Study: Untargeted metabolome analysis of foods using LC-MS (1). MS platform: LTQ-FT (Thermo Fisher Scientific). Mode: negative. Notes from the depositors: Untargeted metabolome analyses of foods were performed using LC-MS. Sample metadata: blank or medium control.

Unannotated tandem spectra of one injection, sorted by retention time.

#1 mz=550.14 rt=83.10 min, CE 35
166.86 (2) 201.83 (12) 219.90 (53) 263.02 (1) 319.24 (1) 379.44 (2) 454.29 (100) 482.28 (1) 489.29 (2) 497.55 (1) 503.46 (7) 504.36 (5) 505.41 (5) 507.33 (1) 512.32 (4) 513.82 (24) 514.47 (15) 515.48 (1) 517.92 (1) 520.40 (2) 532.20 (6) 535.65 (2)

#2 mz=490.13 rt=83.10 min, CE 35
260.20 (1) 443.24 (3) 444.08 (4) 445.41 (2) 446.32 (1) 452.30 (4) 453.31 (3) 454.20 (100) 455.26 (2) 471.33 (1) 472.38 (3)

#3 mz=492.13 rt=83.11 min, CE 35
203.82 (1) 344.99 (2) 371.77 (1) 417.09 (1) 430.13 (2) 445.26 (2) 446.28 (2) 447.64 (2) 448.53 (1) 454.24 (43) 455.33 (28) 456.22 (100) 457.27 (3) 464.39 (2) 465.87 (1) 473.43 (1) 474.35 (2) 475.30 (2) 477.06 (1)

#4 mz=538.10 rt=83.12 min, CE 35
243.96 (9) 280.91 (9) 309.85 (6) 338.11 (6) 366.09 (7) 385.67 (6) 392.88 (6) 402.18 (6) 422.19 (7) 442.43 (13) 444.40 (8) 446.14 (9) 448.85 (14) 463.58 (7) 484.36 (11) 485.29 (7) 492.03 (23) 493.65 (22) 500.09 (40) 501.99 (100) 519.48 (14) 520.50 (18)

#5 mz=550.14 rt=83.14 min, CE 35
166.94 (5) 199.74 (3) 201.82 (17) 217.96 (3) 219.96 (71) 327.43 (2) 453.68 (8) 454.33 (100) 476.24 (2) 492.46 (2) 503.73 (6) 504.65 (4) 505.31 (3) 506.25 (2) 510.09 (2) 512.30 (4) 514.14 (40) 531.98 (5) 532.60 (2) 535.07 (2) 540.40 (2) 545.92 (3)

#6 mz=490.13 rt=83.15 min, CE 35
401.32 (1) 443.64 (4) 445.43 (1) 448.44 (2) 452.20 (2) 454.26 (100) 455.34 (2) 471.84 (2)

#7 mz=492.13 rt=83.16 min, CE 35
345.26 (2) 371.55 (1) 418.82 (1) 445.66 (4) 448.22 (4) 454.28 (49) 455.32 (14) 456.29 (100) 457.32 (1) 459.54 (2) 473.30 (3) 474.09 (4) 475.18 (1)

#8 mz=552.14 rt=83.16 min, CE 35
179.89 (4) 201.84 (8) 203.80 (25) 219.86 (27) 221.11 (15) 221.79 (64) 329.67 (3) 421.03 (2) 454.31 (15) 455.36 (34) 456.30 (100) 460.18 (4) 506.24 (17) 507.79 (7) 508.43 (4) 509.86 (3) 514.33 (13) 515.59 (17) 516.31 (29) 533.57 (7) 534.53 (9) 543.43 (4)

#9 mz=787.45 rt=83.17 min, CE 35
273.15 (4) 357.10 (2) 411.35 (2) 417.24 (3) 441.39 (2) 454.21 (12) 455.31 (6) 456.27 (100) 457.24 (38) 535.89 (2) 654.71 (4) 688.31 (2) 699.45 (18) 749.08 (10) 750.12 (4) 750.85 (8) 751.76 (2) 757.12 (3) 758.46 (2) 764.02 (2) 768.51 (3) 778.24 (4)

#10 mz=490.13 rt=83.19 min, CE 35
443.70 (4) 452.23 (3) 454.20 (100) 455.24 (4) 460.14 (1) 472.34 (3) 481.63 (1)

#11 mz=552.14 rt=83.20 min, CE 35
201.67 (3) 203.87 (8) 219.87 (26) 220.83 (7) 221.90 (85) 292.09 (3) 353.10 (4) 422.18 (4) 434.21 (5) 454.11 (5) 455.36 (31) 456.30 (100) 484.32 (4) 506.08 (12) 506.79 (4) 507.51 (10) 509.29 (4) 514.42 (18) 516.18 (28) 522.61 (4) 533.68 (11) 542.98 (10)

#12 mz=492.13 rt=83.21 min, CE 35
342.63 (1) 381.43 (1) 445.43 (5) 446.30 (3) 448.93 (1) 454.18 (52) 455.25 (25) 456.19 (100) 457.10 (1) 474.33 (2) 475.33 (1)

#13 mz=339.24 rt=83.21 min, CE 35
170.00 (2) 170.82 (1) 183.04 (12) 243.04 (1) 257.36 (1) 268.10 (2) 275.71 (1) 295.20 (6) 303.31 (2) 311.17 (2) 321.27 (100) 322.00 (1) 323.38 (13) 339.44 (1)

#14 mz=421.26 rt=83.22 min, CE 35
229.24 (6) 251.54 (7) 257.45 (4) 325.44 (28) 339.18 (15) 341.33 (15) 343.46 (18) 349.14 (7) 353.32 (8) 357.30 (74) 359.65 (5) 361.13 (4) 362.52 (4) 374.97 (41) 377.14 (12) 385.08 (15) 391.20 (5) 393.88 (6) 403.35 (100) 407.07 (5) 412.07 (7) 414.96 (28)

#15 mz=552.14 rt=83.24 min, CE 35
201.98 (4) 203.79 (17) 219.90 (12) 220.82 (8) 221.88 (57) 337.83 (3) 443.69 (4) 454.33 (10) 455.52 (26) 456.32 (100) 467.48 (6) 493.36 (3) 495.10 (4) 505.56 (4) 506.26 (13) 507.55 (8) 514.27 (16) 515.30 (3) 516.19 (12) 532.28 (3) 534.28 (10) 543.27 (3)

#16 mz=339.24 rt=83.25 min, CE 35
183.08 (14) 183.92 (1) 263.15 (1) 269.24 (2) 271.40 (1) 295.24 (11) 311.46 (2) 321.29 (100) 322.08 (3) 323.35 (17)

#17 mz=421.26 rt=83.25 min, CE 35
128.88 (4) 152.96 (4) 171.13 (8) 269.47 (8) 292.44 (6) 325.19 (22) 339.36 (21) 341.53 (4) 352.82 (10) 353.84 (6) 357.27 (47) 363.28 (4) 374.87 (17) 377.19 (18) 383.44 (10) 385.37 (17) 386.19 (20) 399.89 (8) 401.76 (6) 403.35 (100) 404.03 (21) 411.50 (7)

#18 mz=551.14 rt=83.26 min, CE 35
166.98 (3) 201.89 (12) 219.84 (100) 220.89 (19) 236.05 (4) 280.01 (3) 403.38 (3) 424.14 (3) 433.13 (3) 454.17 (83) 455.38 (66) 456.23 (3) 477.24 (4) 506.53 (4) 507.22 (5) 508.01 (4) 512.62 (7) 514.19 (8) 515.30 (32) 533.27 (16) 534.25 (5) 542.52 (8)

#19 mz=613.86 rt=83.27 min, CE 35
229.30 (20) 248.54 (21) 409.08 (27) 416.15 (33) 444.43 (19) 455.19 (66) 494.83 (62) 516.59 (31) 518.42 (31) 541.41 (18) 545.29 (44) 556.39 (45) 558.73 (62) 567.06 (100) 567.82 (43) 568.96 (27) 570.15 (45) 578.22 (75) 590.95 (82) 593.37 (23) 595.04 (91) 596.33 (58)

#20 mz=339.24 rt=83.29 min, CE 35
183.05 (12) 184.05 (1) 198.18 (1) 212.20 (1) 243.86 (1) 245.15 (2) 267.39 (1) 275.41 (2) 281.16 (1) 284.96 (1) 294.74 (4) 295.35 (4) 302.90 (1) 309.32 (1) 321.25 (100) 322.06 (1) 323.29 (13) 339.48 (2)

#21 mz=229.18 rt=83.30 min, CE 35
85.06 (3) 93.03 (2) 127.26 (7) 129.83 (2) 140.98 (7) 143.14 (11) 145.24 (2) 167.07 (8) 168.93 (13) 171.04 (7) 183.09 (47) 184.94 (30) 186.10 (14) 193.34 (5) 201.03 (10) 202.65 (4) 209.16 (43) 211.15 (100) 212.95 (13) 229.03 (6)

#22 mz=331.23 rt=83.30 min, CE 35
268.43 (2) 285.15 (2) 286.98 (1) 313.29 (100) 315.18 (2)

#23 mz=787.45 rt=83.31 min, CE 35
230.83 (6) 411.17 (3) 417.21 (6) 419.18 (7) 441.19 (2) 454.33 (19) 456.17 (100) 457.25 (53) 489.50 (3) 585.55 (6) 699.45 (27) 700.52 (15) 740.82 (6) 743.56 (4) 748.60 (7) 749.52 (12) 750.31 (2) 751.65 (13) 756.68 (2) 768.50 (4) 769.40 (9) 778.01 (4)

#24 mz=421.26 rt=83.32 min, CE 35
241.11 (11) 263.02 (9) 325.43 (46) 337.53 (10) 339.43 (66) 341.39 (13) 354.90 (11) 357.36 (89) 361.35 (7) 374.93 (47) 377.07 (19) 377.95 (16) 385.27 (35) 386.26 (23) 389.27 (19) 391.41 (14) 397.42 (9) 398.45 (12) 403.18 (100) 403.91 (8) 405.17 (9) 413.10 (11)

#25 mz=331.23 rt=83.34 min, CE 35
268.20 (2) 285.04 (1) 313.28 (100) 315.37 (3)

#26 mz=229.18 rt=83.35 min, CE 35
70.87 (5) 87.01 (9) 92.79 (19) 102.94 (5) 132.93 (8) 155.17 (10) 164.09 (3) 167.27 (18) 171.26 (4) 181.10 (4) 183.23 (62) 185.13 (56) 193.13 (4) 199.21 (4) 209.01 (18) 211.05 (100) 212.95 (27) 214.17 (4) 226.98 (11)

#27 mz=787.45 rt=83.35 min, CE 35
414.59 (2) 419.40 (6) 437.55 (3) 454.17 (10) 455.32 (8) 456.26 (100) 457.25 (37) 489.24 (3) 613.21 (3) 650.95 (6) 678.06 (6) 687.43 (10) 699.49 (18) 700.68 (4) 714.08 (2) 741.00 (5) 748.54 (6) 750.65 (6) 751.56 (11) 769.72 (8) 770.40 (2) 778.42 (4)

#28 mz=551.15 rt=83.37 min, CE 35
166.95 (6) 201.81 (9) 203.03 (4) 219.78 (89) 221.01 (12) 253.03 (4) 394.36 (5) 407.37 (7) 421.15 (4) 425.36 (5) 433.35 (5) 454.26 (100) 455.26 (60) 477.99 (4) 490.63 (9) 504.76 (8) 514.64 (22) 515.51 (12) 528.64 (8) 532.97 (27) 534.67 (4) 535.48 (4)

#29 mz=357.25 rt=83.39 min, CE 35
171.04 (1) 200.90 (2) 215.06 (2) 227.13 (2) 229.16 (2) 231.17 (2) 241.21 (3) 243.21 (2) 255.35 (1) 257.30 (2) 271.07 (3) 285.12 (4) 297.27 (2) 299.41 (1) 311.21 (2) 313.35 (3) 315.30 (2) 321.18 (1) 322.02 (1) 323.33 (12) 339.26 (100) 341.27 (15)

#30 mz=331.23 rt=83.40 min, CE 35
251.31 (2) 268.36 (3) 269.38 (1) 287.02 (1) 295.03 (3) 313.29 (100) 315.24 (5)

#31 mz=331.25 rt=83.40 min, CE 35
268.18 (2) 287.12 (1) 295.22 (1) 313.29 (100) 315.34 (3)

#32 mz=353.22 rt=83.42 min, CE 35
182.26 (3) 195.09 (1) 215.15 (2) 225.65 (3) 241.12 (2) 259.33 (24) 272.40 (2) 273.25 (1) 291.28 (3) 295.09 (3) 305.21 (3) 307.26 (2) 309.50 (7) 315.16 (2) 317.14 (7) 323.43 (2) 325.50 (3) 335.28 (100) 336.53 (6) 337.28 (24) 338.20 (1) 347.21 (1)

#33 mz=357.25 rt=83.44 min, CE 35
185.11 (2) 200.84 (1) 215.15 (3) 229.07 (2) 231.22 (1) 243.13 (2) 245.15 (1) 255.34 (2) 257.26 (1) 271.23 (2) 285.26 (3) 287.24 (2) 297.31 (2) 299.35 (2) 301.26 (2) 310.82 (1) 313.27 (4) 321.10 (1) 323.33 (16) 339.22 (100) 339.97 (2) 341.29 (15)

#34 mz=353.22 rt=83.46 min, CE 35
182.90 (2) 205.18 (1) 234.22 (2) 241.24 (3) 243.28 (1) 250.51 (3) 259.28 (15) 267.23 (2) 268.00 (1) 281.16 (1) 283.36 (2) 284.90 (1) 291.32 (1) 303.30 (1) 307.29 (1) 311.24 (2) 317.24 (6) 318.41 (1) 325.29 (2) 335.24 (100) 336.70 (5) 337.41 (24)

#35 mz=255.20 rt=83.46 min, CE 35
96.94 (4) 121.04 (3) 140.91 (2) 153.16 (5) 155.37 (4) 157.02 (3) 167.01 (4) 170.22 (2) 171.58 (4) 183.16 (8) 187.27 (4) 193.22 (9) 195.04 (5) 197.47 (2) 209.26 (5) 211.22 (100) 212.19 (4) 213.08 (2) 218.80 (2) 225.37 (3) 237.17 (86) 239.17 (5)

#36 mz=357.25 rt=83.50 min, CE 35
171.11 (1) 185.08 (3) 187.01 (1) 201.11 (1) 215.24 (2) 227.05 (2) 229.15 (3) 243.23 (3) 257.23 (4) 269.38 (1) 271.21 (2) 285.28 (3) 297.33 (4) 299.33 (4) 311.23 (2) 312.87 (2) 313.54 (3) 321.42 (2) 323.27 (16) 339.32 (100) 340.20 (1) 341.28 (16)

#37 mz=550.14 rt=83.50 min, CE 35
201.93 (6) 219.82 (100) 235.40 (3) 258.23 (4) 284.95 (4) 357.85 (3) 391.48 (3) 425.79 (3) 454.19 (99) 464.16 (5) 467.33 (4) 469.44 (3) 471.29 (7) 478.34 (3) 482.27 (4) 504.15 (3) 505.15 (6) 511.95 (4) 513.76 (19) 514.40 (35) 531.27 (11) 532.25 (8)

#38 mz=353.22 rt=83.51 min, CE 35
183.12 (3) 197.05 (2) 227.16 (3) 241.31 (1) 259.25 (16) 268.77 (1) 281.01 (2) 285.27 (3) 291.01 (3) 301.43 (1) 307.17 (2) 309.21 (9) 311.28 (2) 314.90 (2) 316.40 (2) 317.04 (3) 317.90 (1) 324.73 (2) 333.22 (2) 335.22 (100) 336.16 (6) 337.36 (20)

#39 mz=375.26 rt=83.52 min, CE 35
130.96 (7) 133.08 (2) 142.87 (3) 197.13 (2) 217.15 (3) 233.29 (2) 283.15 (3) 288.88 (2) 292.35 (2) 307.07 (4) 312.99 (3) 317.26 (4) 325.43 (3) 329.01 (8) 331.28 (4) 331.98 (3) 337.35 (5) 339.29 (12) 340.12 (3) 343.45 (20) 357.40 (100) 359.59 (8)

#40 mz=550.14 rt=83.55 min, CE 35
201.95 (13) 219.77 (90) 378.33 (3) 402.97 (3) 421.34 (3) 452.95 (2) 454.21 (100) 463.38 (3) 477.67 (2) 481.64 (2) 492.23 (2) 494.53 (3) 500.19 (3) 503.13 (4) 504.82 (6) 505.73 (17) 511.15 (5) 514.14 (50) 515.16 (7) 531.28 (3) 532.46 (14) 535.56 (4)

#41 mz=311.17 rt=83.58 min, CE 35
130.02 (2) 183.03 (42) 184.07 (7) 195.09 (2) 197.12 (3) 209.13 (3) 211.30 (3) 212.06 (2) 225.07 (4) 237.26 (2) 239.18 (4) 243.26 (3) 249.34 (19) 253.19 (3) 265.41 (2) 267.31 (21) 269.25 (4) 275.07 (4) 283.45 (4) 293.25 (100) 293.97 (2) 311.38 (3)

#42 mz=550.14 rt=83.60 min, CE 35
153.05 (2) 166.82 (2) 201.96 (15) 219.89 (75) 257.91 (2) 267.95 (3) 331.21 (3) 454.28 (100) 456.40 (2) 482.30 (4) 501.37 (2) 504.03 (7) 504.71 (3) 506.33 (3) 511.27 (2) 512.55 (5) 514.01 (36) 515.01 (4) 526.72 (3) 532.21 (14) 533.19 (2) 536.32 (2)

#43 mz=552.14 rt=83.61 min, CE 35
203.81 (10) 219.63 (20) 221.20 (22) 221.97 (53) 257.87 (3) 435.39 (3) 454.17 (7) 455.47 (36) 456.37 (100) 460.15 (9) 481.26 (5) 488.08 (5) 490.00 (4) 505.42 (4) 506.10 (9) 507.29 (12) 508.03 (7) 514.32 (34) 515.27 (21) 516.24 (38) 534.30 (4) 537.13 (8)

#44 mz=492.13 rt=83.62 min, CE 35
201.13 (2) 269.25 (1) 345.42 (1) 389.28 (2) 403.26 (1) 411.43 (1) 429.33 (3) 430.65 (2) 444.16 (1) 445.41 (3) 446.98 (3) 454.25 (50) 455.25 (14) 456.18 (100) 457.25 (4) 460.40 (1) 473.47 (4) 474.38 (5) 475.36 (2)

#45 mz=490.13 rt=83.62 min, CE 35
223.17 (1) 338.14 (1) 400.35 (1) 405.06 (2) 408.62 (1) 444.30 (2) 445.84 (1) 452.21 (2) 454.18 (100) 455.27 (2) 458.34 (2) 471.33 (5) 472.19 (10)

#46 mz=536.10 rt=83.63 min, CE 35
242.84 (3) 243.74 (5) 271.93 (5) 279.66 (10) 306.96 (3) 341.28 (6) 377.89 (4) 428.29 (3) 440.26 (4) 446.19 (11) 467.73 (3) 473.86 (7) 481.51 (6) 489.88 (4) 493.13 (4) 497.24 (9) 498.44 (17) 499.31 (24) 500.10 (100) 517.31 (5) 518.39 (10) 519.55 (11)

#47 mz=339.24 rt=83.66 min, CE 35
182.99 (11) 184.08 (2) 197.02 (1) 271.32 (2) 275.25 (1) 295.30 (4) 296.26 (2) 301.23 (1) 311.31 (2) 321.29 (100) 323.31 (17)

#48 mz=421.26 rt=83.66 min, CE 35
278.96 (4) 281.11 (5) 294.94 (6) 299.05 (7) 305.07 (4) 319.21 (4) 325.37 (29) 334.25 (7) 339.40 (16) 341.44 (15) 353.12 (12) 357.37 (89) 359.26 (9) 374.55 (11) 375.29 (19) 377.62 (12) 378.44 (4) 385.32 (10) 386.26 (7) 389.30 (4) 403.34 (100) 404.63 (13)

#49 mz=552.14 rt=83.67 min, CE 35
203.85 (14) 219.85 (16) 221.76 (100) 273.07 (5) 282.99 (7) 451.91 (10) 454.30 (15) 455.74 (23) 456.37 (46) 478.08 (6) 480.27 (7) 484.37 (8) 490.10 (7) 506.11 (7) 507.24 (12) 508.50 (8) 514.25 (22) 515.27 (11) 516.17 (16) 533.35 (17) 534.39 (29) 535.12 (5)

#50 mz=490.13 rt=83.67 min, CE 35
181.35 (1) 252.25 (2) 281.46 (3) 293.98 (2) 318.02 (3) 320.02 (3) 336.34 (2) 340.55 (2) 343.19 (3) 376.89 (1) 406.21 (2) 415.77 (1) 422.00 (2) 443.87 (1) 446.80 (8) 454.23 (100) 455.33 (3) 470.71 (2) 471.45 (4) 472.10 (5) 472.88 (1) 473.54 (6)

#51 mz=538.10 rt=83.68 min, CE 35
217.76 (8) 222.75 (5) 246.15 (6) 257.98 (8) 317.44 (8) 360.08 (7) 374.15 (4) 380.09 (5) 436.58 (7) 442.25 (5) 446.35 (23) 450.08 (10) 465.21 (4) 467.80 (4) 482.51 (6) 492.38 (18) 493.35 (33) 500.16 (62) 501.17 (19) 502.18 (100) 519.81 (28) 524.21 (7)

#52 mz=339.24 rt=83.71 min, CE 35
170.08 (1) 183.05 (12) 184.05 (2) 196.92 (2) 245.45 (2) 254.97 (1) 260.91 (2) 271.34 (3) 275.60 (1) 295.11 (5) 303.14 (2) 321.28 (100) 322.07 (5) 323.26 (16) 339.36 (2)

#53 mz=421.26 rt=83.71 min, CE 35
152.97 (10) 255.29 (7) 271.20 (4) 272.84 (5) 323.39 (5) 325.24 (20) 335.30 (15) 339.36 (9) 343.38 (9) 357.39 (100) 361.45 (9) 363.31 (14) 374.49 (8) 375.38 (9) 376.91 (8) 383.30 (13) 385.40 (8) 386.27 (10) 389.00 (16) 393.44 (10) 402.77 (7) 403.43 (69)

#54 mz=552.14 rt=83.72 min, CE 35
179.62 (6) 202.82 (6) 203.69 (19) 219.89 (21) 221.79 (57) 272.83 (4) 329.96 (4) 454.08 (12) 455.21 (31) 456.28 (100) 484.27 (4) 484.99 (4) 495.19 (6) 505.90 (21) 507.04 (7) 514.22 (19) 515.56 (38) 516.32 (9) 533.25 (13) 534.23 (8) 535.40 (4) 543.42 (7)

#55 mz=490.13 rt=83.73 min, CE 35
269.15 (1) 342.17 (1) 342.89 (2) 345.33 (1) 427.41 (2) 439.44 (2) 444.19 (4) 445.27 (2) 447.33 (1) 452.10 (4) 454.22 (100) 455.42 (3) 471.64 (3) 472.29 (2) 473.35 (1)

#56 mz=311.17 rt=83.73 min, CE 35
183.01 (55) 184.04 (10) 197.16 (9) 198.23 (6) 211.02 (4) 211.93 (2) 213.28 (2) 225.44 (4) 239.25 (10) 243.16 (3) 247.14 (4) 249.27 (20) 251.39 (4) 253.21 (3) 265.30 (2) 267.24 (29) 269.40 (3) 275.16 (3) 275.87 (2) 283.34 (3) 293.25 (100) 311.33 (3)

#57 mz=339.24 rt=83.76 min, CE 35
182.96 (8) 183.98 (1) 245.29 (2) 269.24 (2) 271.37 (2) 275.25 (1) 293.32 (1) 295.25 (5) 302.08 (1) 303.24 (2) 321.27 (100) 322.12 (4) 323.38 (25) 339.28 (2)

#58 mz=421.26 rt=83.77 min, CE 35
199.11 (7) 206.07 (7) 241.14 (5) 283.15 (11) 297.39 (5) 321.35 (12) 323.29 (14) 325.28 (16) 331.18 (9) 339.48 (25) 341.30 (9) 343.33 (6) 357.35 (100) 361.99 (7) 363.27 (5) 375.07 (32) 376.02 (8) 376.86 (7) 383.13 (12) 385.26 (8) 403.27 (83) 415.38 (6)

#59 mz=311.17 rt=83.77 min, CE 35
169.16 (1) 181.05 (4) 183.05 (40) 184.10 (9) 197.04 (4) 198.00 (4) 209.16 (3) 211.19 (2) 213.33 (2) 225.41 (2) 227.33 (1) 239.31 (4) 241.15 (2) 243.25 (4) 247.30 (3) 249.29 (13) 253.36 (2) 255.37 (1) 267.27 (17) 293.18 (100) 294.61 (2) 311.24 (4)

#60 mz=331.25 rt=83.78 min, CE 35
115.08 (1) 149.09 (2) 218.42 (2) 229.28 (2) 236.09 (1) 250.21 (1) 251.32 (10) 253.33 (4) 267.17 (3) 268.21 (15) 269.31 (9) 272.27 (2) 274.12 (2) 275.32 (1) 277.29 (2) 285.19 (5) 287.13 (11) 289.16 (5) 295.25 (13) 310.98 (2) 313.31 (100) 315.37 (3)

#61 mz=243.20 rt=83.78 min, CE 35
74.90 (1) 141.24 (2) 169.09 (7) 171.14 (3) 174.84 (1) 181.18 (3) 183.17 (2) 186.93 (2) 197.29 (59) 198.94 (14) 201.13 (6) 202.85 (5) 205.02 (1) 207.16 (21) 211.30 (2) 217.31 (2) 222.93 (3) 225.20 (100) 226.09 (4) 227.11 (5) 227.85 (1)

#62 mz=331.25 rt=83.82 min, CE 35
164.94 (3) 205.05 (2) 231.25 (3) 234.98 (5) 251.37 (6) 253.07 (3) 254.77 (3) 256.07 (3) 257.46 (2) 259.01 (5) 261.21 (11) 263.25 (2) 268.17 (8) 269.38 (2) 285.09 (12) 287.16 (4) 288.52 (2) 295.31 (8) 313.37 (100) 314.34 (5) 315.42 (4) 317.39 (2)

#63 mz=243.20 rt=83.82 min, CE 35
120.08 (2) 127.84 (2) 156.78 (2) 158.95 (1) 166.88 (1) 174.97 (3) 181.05 (7) 183.28 (1) 184.87 (1) 186.13 (2) 197.22 (56) 199.05 (10) 202.78 (1) 207.24 (18) 213.20 (3) 215.17 (2) 223.26 (5) 225.14 (100) 225.88 (15) 227.15 (8) 227.94 (1) 229.25 (7)
